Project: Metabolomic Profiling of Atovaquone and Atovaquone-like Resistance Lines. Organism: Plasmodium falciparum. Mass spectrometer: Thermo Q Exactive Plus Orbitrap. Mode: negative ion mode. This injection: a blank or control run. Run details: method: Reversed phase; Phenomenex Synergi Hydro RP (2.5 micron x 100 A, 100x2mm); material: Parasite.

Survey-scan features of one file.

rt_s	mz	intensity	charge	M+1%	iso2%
1146	605.465	7.3e4	-	-	-
1146	456.286	5.7e4	-	-	-
1147	661.564	1.3e5	1	46	-
1148	411.262	1.6e5	-	-	-
1148	480.217	1.4e5	1	28	-
1148	398.255	8.9e4	-	-	-
1148	435.248	6.1e4	-	-	-
1148	412.271	2.9e5	1	24	-
1148	448.326	2.2e5	-	-	-
1148	691.575	8.8e4	1	48	-
1148	470.033	7.1e4	-	-	-
1148	348.022	6.5e4	-	-	-
1148	290.176	6.5e4	-	-	-
1148	461.182	6.5e4	-	-	-
1149	625.434	1.2e5	1	50	-
1149	268.228	9.5e4	-	-	-
1149	623.439	7.1e4	-	-	-
1149	358.164	6.4e4	-	-	-
1149	588.402	5.9e4	-	-	-
1149	400.290	5.8e4	-	-	-
1149	595.506	1.3e5	1	38	-
1149	322.275	1.0e5	-	-	-
1150	318.184	2.8e5	-	-	-
1150	447.330	9.7e4	-	-	-
1150	625.517	8.9e4	-	-	-
1150	559.376	7.9e4	-	-	-
1150	305.164	7.4e4	-	-	-
1150	690.366	7.0e4	-	-	-
1150	297.218	3.1e5	-	-	-
1150	303.229	2.8e5	-	-	-
1150	356.244	2.5e5	1	20	-
1150	368.292	2.4e5	-	-	-
1150	501.250	2.4e5	1	33	-
1150	496.339	1.9e5	1	27	-
1150	579.511	1.9e5	1	32	-
1150	256.228	1.8e5	-	-	-
1150	413.339	1.6e5	-	-	-
1150	329.209	1.4e5	-	-	-
1150	726.496	1.4e5	1	45	-
1150	302.234	1.1e5	-	-	-
1150	442.318	1.1e5	-	-	-
1150	329.197	5.8e4	-	-	-
1150	543.380	5.7e4	-	-	-
1151	354.265	2.1e5	1	22	-
1151	459.203	2.0e5	1	32	-
1151	640.350	1.6e5	1	41	-
1151	362.255	1.2e5	-	-	-
1151	427.354	1.0e5	-	-	-
1151	350.281	7.5e4	-	-	-
1151	415.282	6.3e4	-	-	-
1151	565.423	6.0e4	-	-	-
1151	523.412	5.7e4	-	-	-
1152	302.189	2.8e5	1	24	32
1152	457.187	1.1e5	-	-	-
1152	509.396	9.6e4	-	-	-
1152	449.174	9.1e4	-	-	-
1152	485.233	7.9e4	-	-	-
1152	324.179	7.3e4	-	-	-
1152	279.124	6.8e4	-	-	-
1152	389.258	1.9e5	1	24	29
1152	580.433	1.4e5	-	-	-
1152	426.323	1.3e5	-	-	-
1152	656.381	9.3e4	-	-	-
1152	320.181	9.1e4	-	-	-
1152	325.203	6.9e4	-	-	-
1152	416.277	6.6e4	-	-	-
1152	476.226	6.0e4	-	-	-
1153	483.380	4.1e5	1	27	-
1153	395.328	3.0e5	1	27	-
1153	322.203	1.2e5	-	-	-
1153	484.412	1.1e5	-	-	-
1153	333.219	1.0e5	-	-	-
1153	352.261	9.3e4	-	-	-
1153	382.224	8.8e4	-	-	-
1153	403.189	7.9e4	-	-	-
1153	286.166	7.5e4	-	-	-
1153	513.391	6.7e4	-	-	-
1153	500.407	6.5e4	-	-	-
1153	368.970	6.4e4	-	-	-
1153	250.145	6.0e4	-	-	-
1153	570.449	5.8e4	-	-	-
1153	276.197	5.8e4	-	-	-
1153	317.200	5.8e4	-	-	-
1153	322.185	4.0e5	1	13	-
1153	494.970	2.9e5	-	-	-
1153	630.365	2.0e5	1	38	-
1153	298.164	2.0e5	-	-	-
1153	321.189	1.9e5	-	-	-
1153	499.376	1.9e5	1	29	-
1153	307.203	1.4e5	-	-	-
1153	482.396	9.9e4	-	-	-
1153	301.206	9.2e4	-	-	-
1153	498.391	7.8e4	-	-	-
1153	445.329	7.7e4	-	-	-
1153	492.381	7.0e4	-	-	-
1153	368.154	6.2e4	-	-	-
1153	497.360	5.9e4	-	-	-
1154	527.370	1.4e5	-	-	-
1154	306.208	1.2e5	-	-	-
1154	494.396	7.2e4	-	-	-
